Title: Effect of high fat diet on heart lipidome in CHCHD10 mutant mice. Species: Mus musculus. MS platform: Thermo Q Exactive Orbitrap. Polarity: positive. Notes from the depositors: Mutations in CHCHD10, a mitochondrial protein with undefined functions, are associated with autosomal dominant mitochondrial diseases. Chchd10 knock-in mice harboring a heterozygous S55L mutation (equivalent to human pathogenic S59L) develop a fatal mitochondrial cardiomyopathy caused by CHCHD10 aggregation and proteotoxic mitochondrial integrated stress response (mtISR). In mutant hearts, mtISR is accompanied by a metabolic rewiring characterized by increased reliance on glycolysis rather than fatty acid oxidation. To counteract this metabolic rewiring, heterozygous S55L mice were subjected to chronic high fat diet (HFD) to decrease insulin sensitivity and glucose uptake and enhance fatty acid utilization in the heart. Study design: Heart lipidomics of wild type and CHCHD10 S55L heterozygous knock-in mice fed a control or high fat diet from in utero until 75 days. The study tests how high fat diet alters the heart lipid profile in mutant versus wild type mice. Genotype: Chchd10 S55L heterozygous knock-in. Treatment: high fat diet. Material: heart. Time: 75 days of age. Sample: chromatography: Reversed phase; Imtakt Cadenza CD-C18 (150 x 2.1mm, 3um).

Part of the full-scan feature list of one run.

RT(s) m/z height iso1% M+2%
1388 663.5719 7.4e5 - -
1388 328.3072 7.2e5 - -
1388 478.4485 6.1e5 - -
1389 660.6653 6.9e5 - -
1389 593.5860 5.3e5 - -
1390 828.6839 5.3e6 69 24
1390 873.7517 3.6e6 76 16
1390 724.6438 7.6e5 50 -
1390 824.7317 7.2e5 - -
1390 934.8438 5.5e5 76 -
1390 950.7329 4.5e5 - -
1390 851.7503 3.8e5 - -
1390 611.5966 3.6e5 - -
1391 899.7674 4.3e6 58 -
1391 383.3301 4.2e6 35 -
1391 788.6743 3.9e6 53 -
1391 1056.8329 3.3e6 68 -
1391 1000.8888 2.8e6 59 -
1391 974.8726 2.8e6 79 -
1391 994.8193 1.7e6 63 -
1391 843.7108 1.4e6 35 -
1391 966.7526 1.0e6 51 -
1391 750.6596 8.7e5 54 -
1391 925.7822 7.8e5 59 -
1391 616.5366 7.6e5 - -
1391 876.7621 7.4e5 78 -
1391 964.7942 7.0e5 - -
1391 732.7222 6.8e5 - -
1391 932.8260 6.8e5 - -
1391 663.6270 5.8e5 65 -
1391 940.7380 4.8e5 89 -
1391 1020.8319 4.4e5 - -
1391 642.6018 4.1e5 - -
1391 591.4978 4.1e5 - -
1391 920.3101 3.7e5 - -
1391 903.7825 3.5e5 - -
1391 850.7477 3.5e5 - -
1391 996.3262 3.3e5 - -
1392 604.5374 5.6e6 28 -
1392 575.5026 5.0e6 - -
